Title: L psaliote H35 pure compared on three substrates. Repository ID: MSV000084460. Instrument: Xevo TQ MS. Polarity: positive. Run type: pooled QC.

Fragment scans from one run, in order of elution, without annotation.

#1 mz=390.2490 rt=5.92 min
373.2827, 131 / 358.2581, 132 / 357.2525, 320 / 316.2450, 150 / 315.2436, 900 / 286.1675, 427 / 245.1981, 139 / 244.1930, 999 /
229.1678, 103 / 161.1072, 187

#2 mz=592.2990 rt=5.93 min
575.3132, 86 / 574.2966, 131 / 573.2938, 311 / 562.3040, 131 / 561.2909, 450 / 560.2812, 482 / 559.2784, 999 / 551.4094, 95 /
524.2480, 69 / 523.2451, 245 / 516.2736, 103 / 491.2094, 99 / 447.2222, 72 / 411.2336, 85 / 409.2181, 112 / 408.2150, 421 /
394.1988, 159 / 300.1546, 202 / 299.1485, 314 / 298.1411, 450 / 297.1325, 170 / 285.1294, 164 / 284.1259, 323 / 283.1176, 75 /
270.1493, 109 / 270.1115, 74 / 256.0912, 139 / 180.0651, 74

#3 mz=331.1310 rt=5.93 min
331.1284, 761 / 317.1326, 299 / 313.0782, 345 / 289.0887, 358 / 279.0788, 595 / 276.1935, 999 / 270.9568, 527 / 247.1447, 299 /
237.0431, 402 / 232.1743, 335 / 220.1300, 468 / 220.0636, 309 / 209.1342, 330 / 207.0112, 404 / 197.0138, 535 / 170.9927, 488

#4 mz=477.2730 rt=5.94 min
460.9504, 146 / 449.3752, 261 / 437.3238, 70 / 372.2215, 186 / 371.2204, 999 / 313.2101, 92

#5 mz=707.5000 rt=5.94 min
707.4926, 999 / 653.0868, 6 / 652.0885, 5 / 651.1091, 6 / 651.0832, 15 / 412.2122, 10 / 368.3540, 5 / 361.2986, 10 /
268.1798, 10

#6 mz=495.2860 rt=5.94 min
481.3816, 94 / 480.3734, 458 / 478.3534, 52 / 477.3027, 63 / 465.2985, 82 / 453.3436, 67 / 236.1490, 160 / 161.0797, 94 /
160.0761, 999

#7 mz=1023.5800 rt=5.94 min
953.4575, 65 / 952.4636, 109 / 595.1645, 333 / 594.1613, 999 / 577.1524, 292 / 576.1496, 820 / 567.1665, 100 / 566.1665, 386 /
558.1452, 73 / 549.1608, 68 / 548.1503, 300 / 530.1429, 130 / 504.1643, 78 / 453.0829, 146 / 424.0782, 68 / 423.0688, 188 /
396.3350, 140 / 395.3283, 432 / 395.0727, 115 / 394.3217, 329 / 378.3221, 83 / 377.3181, 279 / 376.3075, 119 / 375.3049, 328 /
269.1870, 64 / 268.1818, 88 / 244.1825, 82 / 154.0856, 83

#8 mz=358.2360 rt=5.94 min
343.2664, 161 / 343.0157, 178 / 342.2638, 854 / 342.0177, 258 / 341.2670, 170 / 341.0209, 409 / 340.2621, 999 / 324.2511, 206 /
318.2354, 68 / 317.2564, 84 / 317.2395, 147 / 316.2498, 398 / 316.2299, 378 / 315.2716, 99 / 314.2658, 332 / 312.2539, 73 /
297.2597, 157 / 296.2606, 754 / 291.2086, 68 / 289.2152, 63 / 280.2649, 100 / 279.2517, 75 / 278.2454, 252 / 266.2462, 305 /
245.1970, 79 / 194.1169, 65 / 113.0975, 76 / 104.0346, 61

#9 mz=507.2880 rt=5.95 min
469.3238, 75 / 468.3154, 299 / 467.3135, 999 / 465.3342, 106 / 465.2947, 51

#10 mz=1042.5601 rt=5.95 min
1042.5593, 45 / 651.1312, 45 / 650.1891, 120 / 650.1318, 178 / 649.1698, 378 / 648.1704, 993 / 646.1456, 41 / 618.1648, 50 /
617.3221, 44 / 617.1447, 261 / 616.1422, 999 / 591.2968, 61 / 477.3021, 59 / 395.3196, 57

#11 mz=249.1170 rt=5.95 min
237.1622, 221 / 236.1521, 104 / 235.1458, 233 / 235.1134, 102 / 234.1412, 260 / 233.1324, 183 / 223.1409, 109 / 221.1324, 247 /
219.1231, 124 / 210.9898, 259 / 210.0183, 113 / 209.1321, 313 / 209.0231, 338 / 209.0059, 113 / 208.0342, 135 / 207.1175, 438 /
207.0315, 655 / 196.1261, 125 / 195.1155, 224 / 193.9782, 154 / 193.1082, 204 / 193.0959, 160 / 192.9796, 999 / 192.0939, 121 /
191.0048, 284 / 181.1066, 112 / 179.0888, 115 / 157.1007, 176

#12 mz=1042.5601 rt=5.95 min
667.2444, 92 / 650.1732, 52 / 650.1292, 212 / 649.1711, 317 / 648.1671, 999 / 647.1541, 81 / 618.1605, 107 / 617.1376, 247 /
616.1391, 654 / 606.1523, 42 / 417.1620, 65 / 226.1484, 45

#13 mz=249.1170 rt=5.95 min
237.1637, 342 / 235.1411, 124 / 234.1431, 299 / 234.1128, 172 / 233.1346, 220 / 225.0461, 152 / 223.1417, 168 / 221.1436, 176 /
221.1277, 147 / 219.1206, 122 / 210.9875, 347 / 210.1369, 135 / 209.1367, 208 / 209.1269, 120 / 209.0122, 177 / 207.1132, 506 /
207.0324, 510 / 206.1060, 125 / 195.1175, 693 / 194.9801, 118 / 194.9609, 117 / 193.9819, 240 / 193.1046, 294 / 192.9801, 999 /
190.9995, 289 / 183.1166, 181 / 181.1036, 240 / 157.1027, 260

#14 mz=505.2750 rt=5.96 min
467.3133, 999 / 466.2967, 53 / 465.2987, 192 / 464.2895, 45 / 463.2803, 158

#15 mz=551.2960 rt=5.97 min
551.3017, 551 / 535.4189, 282 / 533.3088, 135 / 511.3466, 249 / 511.3080, 249 / 510.3167, 250 / 509.3235, 565 / 509.2745, 220 /
439.2579, 243 / 438.2436, 151 / 437.2507, 248 / 396.2458, 115 / 374.7575, 321 / 374.2567, 999 / 368.2218, 122 / 367.0798, 129 /
357.2400, 175 / 343.2023, 172 / 319.1944, 407 / 316.1542, 117 / 279.1746, 234 / 277.1633, 125 / 276.1589, 186 / 197.1181, 225 /
180.1028, 432 / 166.0855, 187 / 140.1052, 116 / 137.0587, 131

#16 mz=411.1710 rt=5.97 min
409.1844, 92 / 392.3065, 163 / 372.1729, 64 / 371.1629, 47 / 339.1784, 89 / 338.1756, 140 / 332.1746, 291 / 331.1719, 999 /
330.1637, 53 / 329.1810, 42 / 329.1565, 53 / 326.9688, 40 / 271.0521, 42 / 259.0286, 57 / 257.0309, 122 / 245.0367, 44 /
245.0087, 55 / 243.0183, 117 / 229.0009, 49 / 215.0207, 56 / 195.0694, 40 / 187.0032, 56 / 185.0096, 76 / 170.9969, 91 /
167.0333, 61

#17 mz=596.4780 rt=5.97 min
580.3276, 90 / 579.4440, 147 / 567.3739, 103 / 563.3434, 94 / 557.3294, 290 / 557.2911, 97 / 556.3234, 185 / 556.2978, 138 /
555.3085, 999 / 555.2418, 98 / 554.3152, 466 / 537.3071, 173 / 522.3084, 104 / 465.0753, 96 / 396.3863, 443 / 368.3500, 253 /
319.1953, 113 / 313.1855, 90 / 295.1653, 220 / 277.1599, 116 / 267.1757, 151 / 249.1633, 116 / 170.1574, 110 / 145.1007, 127

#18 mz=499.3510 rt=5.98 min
484.3996, 263 / 484.3580, 55 / 483.3205, 46 / 482.3781, 151 / 482.2924, 79 / 481.3754, 388 / 481.2862, 192 / 480.3676, 999 /
462.2593, 54 / 461.3117, 368 / 461.2693, 293 / 460.2981, 44 / 459.3171, 70 / 459.2939, 89 / 459.2711, 195 / 459.2374, 95 /
438.2895, 51 / 424.3302, 46 / 237.1543, 84 / 236.1487, 922 / 161.0774, 42 / 160.0748, 330

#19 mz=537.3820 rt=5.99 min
521.3742, 224 / 519.2839, 202 / 499.3008, 999 / 497.3212, 176 / 497.3018, 143 / 497.2816, 184 / 496.3122, 446 / 496.2467, 82 /
495.3145, 720 / 481.2888, 90 / 477.3360, 132 / 425.2464, 177 / 424.2301, 194 / 423.2264, 165 / 382.1941, 86 / 381.2201, 165 /
380.2264, 90 / 354.2060, 116 / 329.1879, 82 / 302.1425, 91 / 276.1588, 222 / 262.1490, 100 / 198.0996, 88 / 198.0867, 112 /
180.1024, 219 / 166.0878, 600 / 137.0587, 100 / 95.0486, 197

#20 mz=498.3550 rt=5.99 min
482.3956, 87 / 482.3751, 42 / 481.3756, 214 / 481.3057, 69 / 480.3704, 999 / 461.2695, 43 / 461.2195, 43 / 459.3056, 71 /
459.2721, 64 / 459.2144, 47 / 405.2056, 48 / 371.2164, 61 / 255.2321, 58 / 237.1573, 71 / 236.1490, 783 / 161.0795, 52 /
160.0758, 678

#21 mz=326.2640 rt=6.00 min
310.2846, 159 / 309.3081, 104 / 309.2810, 999 / 308.2969, 637 / 286.9919, 42 / 286.1099, 44 / 285.1866, 69 / 285.1010, 365 /
284.0992, 47 / 284.0504, 102 / 281.0543, 44 / 270.9846, 88 / 269.9785, 175 / 268.9810, 772 / 267.9977, 76 / 266.9986, 179 /
265.2517, 128 / 248.2412, 69 / 247.2419, 162 / 243.8823, 51 / 135.1165, 71 / 121.1071, 48 / 81.0697, 47 / 62.0593, 79

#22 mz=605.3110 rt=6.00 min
576.3074, 119 / 575.3091, 556 / 575.2520, 51 / 574.2928, 441 / 573.3381, 56 / 573.2941, 999 / 572.2787, 45 / 565.3347, 44 /
561.3087, 53 / 551.3425, 48 / 537.2599, 131 / 533.2305, 64 / 531.2896, 76 / 530.2927, 69 / 530.2663, 52 / 505.2267, 105 /
437.2414, 56 / 434.1998, 105 / 425.2422, 46 / 409.2190, 143 / 408.2137, 314 / 300.1574, 184 / 299.1493, 351 / 298.1403, 622 /
297.1333, 163 / 279.0016, 54 / 270.1475, 85 / 188.0649, 53

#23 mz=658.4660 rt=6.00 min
658.4616, 999 / 643.4583, 93 / 641.4628, 89 / 641.3875, 128 / 640.5173, 99 / 640.4165, 101 / 640.3573, 132 / 639.4940, 125 /
619.4343, 129 / 618.3771, 94 / 618.2411, 125 / 617.3068, 92 / 593.4889, 83 / 527.3506, 83 / 514.4687, 104 / 472.2177, 84 /
459.2838, 226 / 427.2903, 105 / 345.2359, 98 / 315.2185, 83 / 261.1346, 82 / 233.1552, 117 / 223.1494, 85 / 218.1146, 87 /
177.1089, 115 / 133.0907, 140 / 89.0599, 299

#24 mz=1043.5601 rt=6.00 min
1043.5535, 119 / 965.5287, 42 / 962.4976, 56 / 867.4380, 69 / 652.1631, 42 / 651.1971, 46 / 650.3088, 49 / 650.1917, 96 /
650.1678, 110 / 649.1877, 133 / 649.1562, 155 / 648.1686, 999 / 618.1558, 102 / 617.1410, 240 / 616.1429, 680 / 594.3843, 42 /
581.1445, 45 / 376.3097, 44 / 372.2142, 45 / 251.1853, 43

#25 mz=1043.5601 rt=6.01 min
1043.5669, 220 / 1012.4797, 90 / 773.3922, 114 / 705.5859, 77 / 692.2495, 82 / 670.1975, 76 / 670.1572, 88 / 652.1677, 104 /
651.1859, 150 / 650.1948, 161 / 650.1614, 267 / 649.1875, 164 / 649.1638, 222 / 648.1670, 999 / 646.2920, 79 / 642.3199, 253 /
619.1535, 75 / 618.1578, 105 / 617.1457, 374 / 616.1422, 686 / 591.3116, 77 / 589.3475, 144 / 560.2626, 88 / 553.3346, 82 /
478.3583, 78 / 443.1609, 81 / 378.3127, 109 / 240.1611, 80

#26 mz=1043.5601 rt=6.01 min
1043.5685, 277 / 1011.4561, 90 / 961.8392, 76 / 958.2242, 73 / 720.4211, 70 / 670.1739, 122 / 666.2015, 73 / 666.1583, 126 /
665.2874, 91 / 652.1605, 75 / 651.1814, 187 / 651.1490, 129 / 650.2833, 82 / 650.1838, 578 / 650.1281, 103 / 649.1709, 318 /
648.1691, 999 / 621.1771, 70 / 618.1489, 246 / 617.1433, 91 / 616.1460, 472 / 616.1115, 200 / 536.0709, 91 / 498.2628, 73 /
493.3215, 73 / 377.3132, 84 / 357.0573, 73 / 325.0794, 82

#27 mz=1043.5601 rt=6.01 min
1025.5652, 151 / 1025.4910, 112 / 1011.4016, 160 / 985.4641, 180 / 804.4790, 143 / 652.0957, 203 / 651.1786, 170 / 650.2830, 190 /
650.1919, 894 / 650.1678, 367 / 649.2287, 147 / 649.1710, 336 / 648.1990, 155 / 648.1644, 999 / 634.1642, 121 / 618.1641, 129 /
618.1287, 119 / 617.2990, 124 / 617.1541, 582 / 616.1417, 806 / 614.6665, 273 / 613.2826, 113 / 608.1689, 145 / 569.1733, 111 /
562.3188, 117 / 496.3036, 107 / 241.1599, 127 / 133.0682, 116

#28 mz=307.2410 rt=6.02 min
268.9803, 481 / 267.9994, 227 / 266.9980, 999 / 265.0219, 121

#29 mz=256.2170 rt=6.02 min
256.2135, 999 / 237.1602, 263 / 229.1632, 156 / 228.0873, 142 / 228.0104, 143 / 219.0631, 166 / 216.0211, 185 / 214.2167, 180 /
214.1305, 165 / 213.1231, 313 / 209.1277, 173 / 199.1497, 231 / 176.0037, 408 / 173.1348, 217 / 172.9938, 184 / 159.1154, 162 /
147.1161, 225 / 145.1024, 182 / 135.1171, 147

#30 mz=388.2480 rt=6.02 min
373.2882, 44 / 359.2778, 246 / 358.2749, 999 / 307.2032, 53 / 267.1714, 58

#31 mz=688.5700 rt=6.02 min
688.5659, 999 / 673.3628, 7 / 671.4027, 6 / 670.4407, 7 / 670.3962, 11 / 644.3880, 7 / 643.5325, 19 / 625.4152, 6 /
587.3394, 10 / 559.7332, 7 / 475.2416, 7 / 408.4159, 25 / 392.2612, 9 / 376.0982, 7 / 375.0968, 19 / 374.0955, 29 /
355.1707, 7 / 337.1621, 10 / 335.1655, 6 / 264.1257, 13 / 264.0860, 10 / 184.0783, 13 / 184.0686, 8 / 161.1356, 8 /
86.0968, 17

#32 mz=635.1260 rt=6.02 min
635.1298, 999 / 633.5208, 54 / 633.4738, 129 / 619.4681, 34 / 618.3743, 32 / 460.9493, 26 / 261.0595, 52 / 260.0554, 622 /
256.0787, 111 / 243.1489, 68 / 232.0628, 75 / 176.0340, 237

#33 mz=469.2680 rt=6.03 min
454.2336, 102 / 453.3136, 288 / 453.2910, 152 / 452.3195, 102 / 451.3395, 147 / 451.2923, 234 / 450.2921, 271 / 439.2798, 173 /
438.3011, 115 / 431.2962, 137 / 431.2597, 595 / 429.3022, 142 / 429.2779, 168 / 426.3100, 143 / 425.3016, 131 / 422.3159, 111 /
409.3074, 115 / 393.2838, 113 / 345.1971, 167 / 345.1748, 139 / 337.2727, 225 / 287.1499, 102 / 269.1540, 177 / 259.1317, 115 /
213.1272, 108 / 160.0740, 263 / 144.0806, 999 / 121.1004, 125

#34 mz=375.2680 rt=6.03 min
361.2838, 93 / 358.0676, 367 / 357.0679, 999 / 356.0723, 708 / 335.1635, 166 / 307.2456, 115 / 294.2231, 98 / 293.2274, 446 /
291.2051, 96 / 269.2292, 85 / 268.9973, 360 / 267.9985, 361 / 266.9993, 273 / 253.1946, 146 / 252.1867, 154 / 251.1799, 471 /
250.1702, 231 / 249.1635, 284 / 235.1494, 93 / 225.1651, 90 / 223.1467, 205 / 211.1494, 192 / 211.1099, 72 / 209.1333, 164 /
199.1475, 78 / 185.1361, 136 / 183.1153, 154 / 157.1025, 116

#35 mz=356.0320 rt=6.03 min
342.0161, 54 / 341.2674, 153 / 341.0194, 196 / 340.2648, 581 / 339.0408, 45 / 328.1288, 81 / 327.1246, 304 / 316.2369, 65 /
315.2303, 134 / 285.0127, 68 / 268.9930, 273 / 268.0002, 273 / 266.9994, 999 / 254.8689, 59 / 203.0685, 50 / 151.0382, 95 /
137.0609, 214 / 73.0474, 70

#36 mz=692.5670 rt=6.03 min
692.5603, 999 / 677.4302, 23 / 676.5305, 16 / 676.4629, 21 / 676.4153, 14 / 675.4621, 30 / 675.4057, 22 / 675.3558, 13 /
674.4551, 28 / 674.3682, 17 / 673.4249, 13 / 659.4767, 16 / 648.4912, 15 / 643.5339, 16 / 582.3154, 16 / 578.3105, 20 /
559.3751, 13 / 337.2603, 12 / 296.1769, 23 / 265.0931, 13 / 263.1464, 14 / 184.0721, 15 / 142.0537, 16 / 141.0482, 272 /
126.0246, 41 / 81.0713, 18

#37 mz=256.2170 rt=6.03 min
241.1549, 407 / 241.1311, 393 / 241.1145, 404 / 239.1445, 467 / 238.1636, 482 / 237.1636, 946 / 219.0590, 999 / 217.0892, 875 /
215.1412, 433 / 213.1659, 694 / 211.1534, 492 / 211.1114, 438 / 201.1223, 468 / 200.1513, 391 / 199.1427, 697 / 189.0937, 406 /
185.1230, 496 / 185.1040, 807 / 174.9995, 587 / 172.9949, 391 / 156.0940, 647 / 145.0979, 491 / 133.1072, 506 / 131.0797, 426 /
105.0699, 956

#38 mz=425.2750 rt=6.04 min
409.3029, 92 / 408.2964, 413 / 407.2938, 999 / 398.3101, 68 / 397.3114, 198 / 389.2787, 85 / 381.3136, 64 / 379.3000, 168 /
368.3549, 62 / 367.3562, 297 / 365.2835, 52 / 355.2264, 50 / 327.2336, 59 / 301.1753, 82 / 297.2192, 44 / 231.1372, 163 /
189.0905, 57 / 145.1021, 43

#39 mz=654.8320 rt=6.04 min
610.5033, 77 / 528.2133, 136 / 430.1812, 63 / 429.1823, 122 / 423.1119, 67 / 407.1050, 81 / 405.1011, 91 / 385.1961, 69 /
321.0798, 135 / 319.0703, 151 / 303.0785, 85 / 281.0001, 194 / 280.0005, 63 / 279.0012, 691 / 244.1550, 412 / 243.0491, 164 /
227.1488, 119 / 226.1439, 999 / 225.0429, 98 / 218.9816, 154 / 188.9710, 62 / 180.1395, 257 / 151.1118, 445 / 133.1001, 281 /
127.1109, 63 / 123.1164, 125 / 109.1025, 195 / 76.0382, 112

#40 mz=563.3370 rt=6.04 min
309.1830, 999 / 277.1564, 749

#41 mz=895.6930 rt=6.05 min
895.7675, 10 / 895.6560, 999 / 895.5349, 8 / 895.4428, 6 / 894.6323, 11 / 894.5889, 5

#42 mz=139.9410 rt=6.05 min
128.0603, 999 / 127.0516, 52 / 116.9682, 121 / 116.0591, 273 / 115.0544, 512 / 102.9532, 57 / 100.9551, 330 / 98.9885, 54 /
98.9624, 270 / 65.0393, 44

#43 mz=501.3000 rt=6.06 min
483.3840, 154 / 482.3852, 451 / 482.2917, 93 / 481.9019, 95 / 474.2770, 108 / 463.3432, 179 / 463.3181, 342 / 463.2868, 999 /
462.2882, 94 / 462.2679, 172 / 461.3130, 502 / 461.2690, 472 / 460.9616, 141 / 460.2920, 270 / 459.2860, 527 / 409.2792, 145 /
403.2449, 110 / 400.9868, 188 / 400.3678, 101 / 399.3618, 108 / 315.0909, 94 / 236.1464, 262 / 160.0737, 105

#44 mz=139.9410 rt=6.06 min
128.0612, 51 / 118.9762, 57 / 116.9693, 42 / 116.0526, 130 / 115.8398, 95 / 115.0547, 999 / 113.0368, 66 / 100.9555, 257 /
98.9846, 319 / 98.9611, 398 / 89.0372, 99 / 87.0287, 55

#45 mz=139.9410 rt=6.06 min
129.0732, 51 / 128.0679, 261 / 128.0586, 99 / 127.0468, 70 / 119.0497, 48 / 118.9714, 65 / 117.0629, 56 / 116.0535, 117 /
115.0532, 999 / 113.0435, 112 / 105.0539, 47 / 100.9593, 44 / 98.9895, 43 / 98.9706, 57 / 98.9598, 188 / 98.8943, 88 /
91.0579, 77 / 89.0365, 111

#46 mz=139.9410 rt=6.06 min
128.0616, 391 / 127.0520, 165 / 119.0853, 56 / 116.0517, 70 / 115.0537, 999 / 113.9665, 40 / 103.9554, 58 / 100.9565, 217 /
99.0146, 78 / 99.0049, 80 / 98.9860, 142 / 98.9641, 328

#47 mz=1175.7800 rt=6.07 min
1115.6538, 150 / 989.5607, 293 / 972.5560, 163 / 971.5596, 192 / 804.4447, 281 / 803.4398, 885 / 623.3795, 210 / 576.3085, 270 /
575.3035, 999 / 573.2910, 134

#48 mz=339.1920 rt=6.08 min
339.1898, 178 / 323.0923, 162 / 323.0584, 149 / 322.2226, 269 / 321.2224, 719 / 311.2346, 163 / 304.2160, 164 / 303.2104, 314 /
301.0744, 999 / 298.0859, 469 / 296.2609, 175 / 293.2253, 172 / 281.0518, 252 / 280.2660, 189 / 269.0690, 175 / 265.1625, 211 /
263.2374, 299 / 256.2589, 165 / 245.1575, 284 / 227.1354, 223 / 131.0876, 199 / 110.0641, 197

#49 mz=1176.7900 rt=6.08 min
1176.7928, 149 / 1116.6694, 102 / 1013.6382, 139 / 990.5782, 95 / 989.5682, 254 / 971.5569, 190 / 805.4378, 90 / 804.4446, 292 /
803.4667, 156 / 803.4367, 508 / 623.3737, 199 / 576.3080, 163 / 575.3024, 999

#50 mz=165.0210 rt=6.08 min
154.0785, 186 / 153.0680, 800 / 152.0638, 579 / 145.0650, 225 / 141.0695, 593 / 127.0621, 211 / 127.0531, 999 / 126.0483, 312 /
124.9554, 647 / 83.9286, 357

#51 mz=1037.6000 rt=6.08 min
1037.6152, 433 / 1022.6266, 272 / 990.5823, 252 / 702.4883, 263 / 661.2302, 274 / 639.2532, 463 / 595.1632, 286 / 594.1700, 890 /
594.1373, 461 / 577.1329, 310 / 576.1624, 473 / 576.1416, 999 / 574.2950, 409 / 573.2846, 263 / 570.1633, 534 / 566.1686, 351 /
548.1553, 387 / 510.3292, 258 / 504.1595, 447 / 498.1147, 314 / 489.0675, 345 / 485.2656, 469 / 480.4952, 307 / 423.0716, 452 /
394.3215, 654 / 376.3031, 358 / 375.3036, 602 / 207.0198, 301
